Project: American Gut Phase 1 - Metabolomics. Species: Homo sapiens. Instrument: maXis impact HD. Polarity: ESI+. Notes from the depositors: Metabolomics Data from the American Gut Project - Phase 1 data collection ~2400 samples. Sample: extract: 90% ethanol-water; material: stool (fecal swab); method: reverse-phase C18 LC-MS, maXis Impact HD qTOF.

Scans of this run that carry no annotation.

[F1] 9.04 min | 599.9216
87.0434 43.6; 175.1279 16.6; 199.1661 19.1; 247.1812 25.7; 255.2298 100.0;
278.2275 13.7; 294.2491 17.4; 312.3307 19.1; 413.1999 14.5; 599.9225 29.1

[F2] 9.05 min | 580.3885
117.0916 13.6; 133.0976 16.1; 157.1014 10.1; 215.1421 14.1; 227.2040 10.9;
255.2376 8.0; 326.2812 9.0; 380.7543 7.1; 577.9137 8.1; 580.3888 100.0

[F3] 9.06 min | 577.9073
81.0309 46.2; 117.0911 100.0; 157.1025 31.9; 175.1329 86.1; 186.1255 37.0;
227.2019 60.1; 255.2304 66.8; 282.2782 28.1; 562.4910 26.5; 575.4052 35.3

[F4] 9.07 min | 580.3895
81.0302 11.7; 117.0883 12.4; 186.1248 7.6; 227.1990 13.1; 273.1847 12.0;
284.2937 8.7; 389.2861 6.1; 564.5309 10.1; 578.4070 7.0; 580.3910 100.0

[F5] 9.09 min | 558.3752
124.0867 10.5; 201.1604 8.4; 227.1997 25.9; 255.2383 17.5; 262.2523 8.8;
283.2665 8.2; 319.2519 9.5; 447.2697 9.1; 556.3668 11.6; 558.3729 100.0

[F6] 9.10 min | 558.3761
87.0437 9.4; 124.0863 16.6; 205.0974 9.4; 227.1913 13.2; 255.2287 13.9;
283.2608 8.7; 398.8167 8.7; 538.5316 9.0; 556.3600 19.2; 558.3757 100.0

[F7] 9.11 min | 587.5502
117.0908 10.6; 157.1207 2.7; 165.1640 2.7; 175.1352 6.2; 233.1777 5.9;
326.2740 5.5; 334.2514 3.3; 585.4088 6.8; 585.4593 3.5; 587.5494 100.0

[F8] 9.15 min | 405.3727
85.0991 6.3; 111.0453 4.8; 142.0735 5.1; 153.0363 4.9; 171.1080 5.6;
174.1418 4.0; 177.0870 4.6; 297.2171 4.0; 403.3428 17.4; 405.3707 100.0

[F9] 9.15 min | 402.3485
85.0982 7.3; 136.0590 20.8; 137.0588 31.9; 137.1409 13.1; 163.0753 9.5;
177.0895 19.6; 239.2565 10.1; 398.9370 7.0; 400.2834 8.8; 402.3504 100.0

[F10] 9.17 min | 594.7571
81.0291 31.9; 117.0887 100.0; 144.1869 14.1; 175.1307 68.7; 204.1568 36.8;
215.1476 33.9; 233.1794 18.7; 273.1848 30.2; 310.3154 41.4; 592.3872 17.5

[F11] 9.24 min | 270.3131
83.0825 3.5; 85.1034 4.8; 99.1170 3.7; 107.0852 4.4; 252.2288 2.9;
270.3165 100.0

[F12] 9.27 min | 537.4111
198.9091 21.8; 255.2306 5.5; 281.2962 12.0; 282.2810 33.0; 283.2921 5.5;
299.3023 7.1; 312.2523 15.4; 522.5108 9.5; 535.4629 7.3; 537.4144 100.0

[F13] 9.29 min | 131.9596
86.0949 14.6; 121.9642 100.0; 131.9596 64.8

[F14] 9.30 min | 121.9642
80.9410 6.4; 121.9646 100.0

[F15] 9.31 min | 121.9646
121.9654 100.0; 122.0620 4.3

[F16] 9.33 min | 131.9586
76.0408 8.9; 86.0953 18.2; 121.9647 100.0; 122.9709 4.1; 131.9612 47.9

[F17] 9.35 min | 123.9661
83.0606 12.1; 121.9628 11.4; 123.9625 100.0

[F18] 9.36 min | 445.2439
109.1028 5.5; 133.0669 6.7; 179.1166 6.0; 307.2967 5.7; 313.2033 5.3;
386.3175 5.3; 399.2336 5.8; 443.1982 5.7; 443.3328 43.1; 445.2400 100.0

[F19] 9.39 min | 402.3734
95.0820 5.7; 135.1151 10.4; 147.1120 6.2; 162.9680 7.6; 175.0884 6.2;
189.1658 6.4; 194.1420 6.9; 400.2464 13.3; 400.3153 9.0; 402.3755 100.0

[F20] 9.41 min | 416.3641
119.0843 6.1; 149.0952 4.2; 150.0664 12.0; 151.0748 73.7; 152.0788 4.4;
165.0916 3.8; 177.0894 5.5; 191.1049 28.5; 205.1193 4.0; 416.3648 100.0

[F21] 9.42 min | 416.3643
123.0804 4.8; 150.0654 7.3; 151.0738 99.3; 152.0793 18.6; 159.0791 5.0;
177.0896 6.2; 190.1007 5.3; 191.1079 22.6; 205.1204 5.2; 416.3664 100.0

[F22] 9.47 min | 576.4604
129.0576 4.0; 255.2249 5.0; 299.2566 3.3; 334.2359 5.4; 352.2544 3.9;
573.3615 5.3; 573.4144 4.2; 574.4615 3.8; 574.9180 3.3; 576.4607 100.0

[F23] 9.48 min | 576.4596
81.0678 2.4; 87.0423 2.7; 157.1026 2.4; 236.9287 3.2; 270.2784 3.1;
420.4023 2.3; 496.4631 2.8; 573.3665 5.2; 573.4181 2.9; 576.4617 100.0

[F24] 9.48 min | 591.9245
151.1526 32.4; 223.0654 22.8; 227.1989 52.4; 255.2311 57.9; 283.2617 26.2;
289.2564 26.9; 310.3105 100.0; 438.3364 25.5; 588.5704 26.9; 589.3632 63.4

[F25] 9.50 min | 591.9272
87.0443 67.0; 227.2157 43.9; 255.2319 100.0; 310.3154 73.6; 311.3027 74.7;
588.5560 58.3; 589.3546 61.5; 589.4038 70.3; 590.3557 57.1; 590.3901 49.4

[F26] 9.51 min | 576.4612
87.0500 5.2; 117.0769 4.8; 163.0360 5.5; 233.1627 4.4; 348.2503 5.1;
573.3587 6.8; 573.3940 13.3; 573.4473 6.8; 574.3956 7.4; 576.4623 100.0

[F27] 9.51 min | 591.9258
227.2068 89.3; 255.2338 95.7; 283.2597 85.0; 310.3063 95.7; 311.3158 39.8;
588.3871 47.3; 588.5541 100.0; 589.3612 80.7; 589.4508 46.2; 591.9338 50.5

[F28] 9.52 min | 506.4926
252.2685 19.2; 253.2662 17.0; 264.2661 87.3; 265.2722 22.9; 360.3322 18.1;
401.2379 17.0; 457.2701 25.0; 503.2812 100.0; 503.3568 18.1; 504.2878 97.4

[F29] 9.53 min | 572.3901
227.2023 16.5; 268.2584 9.3; 269.2614 9.1; 284.2931 8.9; 383.2593 7.4;
554.4570 7.2; 569.3080 8.2; 569.9108 8.5; 570.5311 13.7; 572.3895 100.0

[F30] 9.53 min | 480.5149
98.9839 16.6; 124.0788 8.1; 211.1231 8.8; 224.0578 7.1; 227.1929 6.1;
292.2098 9.8; 297.3670 6.3; 311.1393 19.8; 333.9691 7.3; 480.5162 100.0

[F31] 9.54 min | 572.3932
112.0799 6.6; 123.1115 8.5; 255.2364 6.6; 283.2656 17.0; 334.2372 7.6;
553.5410 9.1; 569.4704 11.9; 570.4827 13.2; 570.5631 8.1; 572.3915 100.0

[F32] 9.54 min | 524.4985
177.1137 2.6; 252.2574 2.8; 264.2695 24.3; 265.2685 5.5; 270.3187 2.7;
488.4783 3.5; 506.4933 17.3; 507.4968 4.8; 508.5115 3.9; 522.5964 100.0

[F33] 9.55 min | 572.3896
266.2827 22.4; 284.2954 36.5; 285.2946 12.9; 334.2315 14.6; 534.5164 25.7;
552.5319 58.6; 553.5367 23.3; 554.4796 14.4; 570.5489 68.5; 572.3965 100.0

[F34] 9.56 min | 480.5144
98.9832 4.9; 128.1482 4.6; 228.2320 5.6; 240.2657 6.4; 281.2578 7.6;
286.2655 5.4; 434.9437 5.1; 437.1790 4.7; 478.3963 6.2; 480.5154 100.0

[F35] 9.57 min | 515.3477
98.9849 7.8; 254.0734 8.3; 286.3057 7.4; 393.2501 6.5; 411.2719 8.0;
469.3017 7.4; 495.4691 8.0; 513.3406 7.8; 513.3716 12.7; 515.3546 100.0

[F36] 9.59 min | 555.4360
76.0374 11.3; 133.0849 11.3; 237.2194 9.1; 240.1190 9.4; 300.2844 10.7;
312.2537 13.3; 313.2536 11.5; 330.2626 10.7; 553.8547 24.6; 555.4400 100.0

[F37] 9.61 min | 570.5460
254.2957 14.3; 266.2817 14.4; 268.2586 11.2; 284.2939 41.3; 534.5167 20.5;
550.5172 18.9; 552.5345 54.6; 553.5334 24.2; 568.5298 11.6; 570.5488 100.0

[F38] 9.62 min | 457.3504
123.0424 24.3; 200.1669 9.7; 293.1154 8.7; 311.1969 9.1; 315.1407 8.1;
411.2752 6.5; 455.3058 8.7; 455.3487 16.5; 457.3452 100.0

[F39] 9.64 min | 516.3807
84.0424 42.1; 116.9986 48.7; 261.2514 38.2; 358.9922 27.6; 413.2815 32.9;
469.3024 35.5; 513.2952 30.3; 513.3651 59.2; 514.3488 36.8; 516.3738 100.0

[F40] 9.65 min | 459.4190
97.0969 6.9; 123.0426 62.5; 124.0492 9.8; 137.0084 7.5; 285.2015 6.3;
306.2611 10.4; 353.2342 7.2; 457.2812 37.7; 457.3425 34.0; 459.4204 100.0

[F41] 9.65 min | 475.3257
98.9828 100.0; 124.9381 7.7; 251.0365 7.1; 276.1514 7.7; 301.2671 9.1;
313.2701 9.5; 435.4019 7.5; 472.3351 32.7; 473.2594 9.1; 473.3078 23.8

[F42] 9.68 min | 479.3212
98.9828 23.2; 120.0812 4.7; 124.9364 4.2; 142.9501 4.4; 227.1000 4.0;
239.2409 3.7; 283.1719 4.8; 429.4199 4.8; 436.3499 6.1; 479.3220 100.0

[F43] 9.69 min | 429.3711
163.1095 16.1; 165.0907 70.4; 166.0967 7.2; 191.1047 5.9; 205.1224 5.5;
219.1390 8.1; 229.1589 5.2; 373.3151 6.4; 427.3038 52.2; 429.3754 100.0

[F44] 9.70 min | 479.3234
98.9832 34.2; 181.1263 6.2; 226.2113 4.8; 227.2020 4.7; 311.1299 7.3;
312.1441 10.3; 366.3151 5.7; 456.4571 4.7; 476.4139 8.1; 479.3217 100.0

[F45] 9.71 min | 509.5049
226.2204 10.7; 254.2446 75.2; 255.2530 11.1; 271.2711 18.8; 281.2930 15.2;
282.2799 100.0; 283.2805 9.6; 299.3025 17.9; 327.2070 10.0; 509.5075 75.9

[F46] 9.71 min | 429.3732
119.0827 8.6; 164.1164 8.1; 165.0895 100.0; 167.1815 8.6; 177.0933 13.4;
205.1220 19.4; 411.3606 9.8; 414.3408 10.0; 427.3023 63.1; 429.3769 97.6

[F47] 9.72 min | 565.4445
76.0381 11.2; 121.1025 12.1; 251.2330 9.8; 282.2770 15.9; 310.3320 8.2;
326.2703 100.0; 327.2760 11.6; 344.2759 27.4; 563.3798 16.1; 565.4469 87.6

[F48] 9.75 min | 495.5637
97.0998 5.0; 98.9861 6.2; 109.1027 4.7; 111.1130 5.8; 146.0902 4.8;
267.1685 10.5; 283.1768 4.3; 492.5633 4.3; 493.2227 6.8; 495.5709 100.0

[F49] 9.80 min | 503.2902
168.0742 34.7; 187.1425 30.7; 189.1586 38.7; 263.1481 42.7; 407.1632 29.3;
435.2334 29.3; 457.2780 82.7; 458.2607 58.7; 501.3138 68.0; 501.3425 100.0

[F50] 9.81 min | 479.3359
85.0826 21.0; 89.0592 22.7; 98.9838 100.0; 124.9371 54.6; 183.1099 27.7;
243.2017 26.1; 267.1709 22.7; 311.1409 48.8; 347.1548 25.2; 436.3837 26.1

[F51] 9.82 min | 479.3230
98.9827 28.3; 99.0918 4.8; 195.1375 4.7; 212.2060 4.3; 415.2082 5.3;
437.0093 5.0; 476.2992 4.7; 477.3107 4.3; 477.4432 4.5; 479.3259 100.0

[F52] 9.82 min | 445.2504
199.1245 20.2; 199.1677 27.6; 244.1456 18.7; 279.1606 14.2; 342.2006 31.3;
399.2438 26.9; 412.3508 14.9; 442.3731 20.2; 443.2969 56.7; 443.3333 100.0

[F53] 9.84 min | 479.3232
87.0428 8.3; 98.9833 31.9; 124.9380 8.2; 264.0750 9.2; 267.1711 5.9;
311.1397 7.3; 376.0879 5.9; 441.4728 6.2; 477.3102 10.9; 479.3233 100.0

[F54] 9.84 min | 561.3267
124.0836 11.8; 164.0678 5.9; 457.3033 7.0; 515.3164 6.2; 519.2485 6.4;
521.2693 7.5; 558.4260 8.6; 559.3800 88.9; 559.5250 10.7; 561.3250 100.0

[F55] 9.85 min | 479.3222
98.9487 5.8; 98.9814 27.6; 107.9628 5.1; 124.9363 12.5; 140.0668 6.2;
254.1150 5.1; 311.1396 18.3; 364.1574 5.4; 364.4372 5.8; 479.3206 100.0

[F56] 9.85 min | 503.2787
100.1102 4.5; 121.1033 7.3; 123.1163 4.5; 283.7845 6.9; 331.3940 6.9;
341.1816 4.3; 437.1925 9.7; 459.3890 5.4; 501.3424 15.5; 503.2815 100.0

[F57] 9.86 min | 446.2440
221.2271 26.3; 277.0180 27.1; 360.0366 19.5; 362.9951 26.3; 399.2299 96.7;
425.1891 23.7; 443.3384 28.0; 444.3085 33.9; 444.6732 21.2; 446.2405 100.0

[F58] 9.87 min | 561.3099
187.1418 6.4; 230.2217 8.6; 279.2325 7.8; 282.2828 5.7; 310.3123 15.6;
415.2357 5.1; 515.3051 9.1; 546.5213 6.7; 559.3843 100.0; 559.5153 10.3

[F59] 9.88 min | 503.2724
168.0781 29.9; 265.2791 33.8; 399.2385 70.1; 412.2473 33.8; 415.2256 32.5;
457.2732 80.5; 475.2978 36.3; 500.3705 38.9; 501.2919 27.3; 501.3465 100.0

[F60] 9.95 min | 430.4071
93.0682 9.5; 120.0855 11.7; 138.1260 8.6; 164.1113 9.8; 192.8915 8.3;
205.1212 8.3; 228.0042 8.9; 397.3781 13.2; 428.3074 41.2; 430.4060 100.0
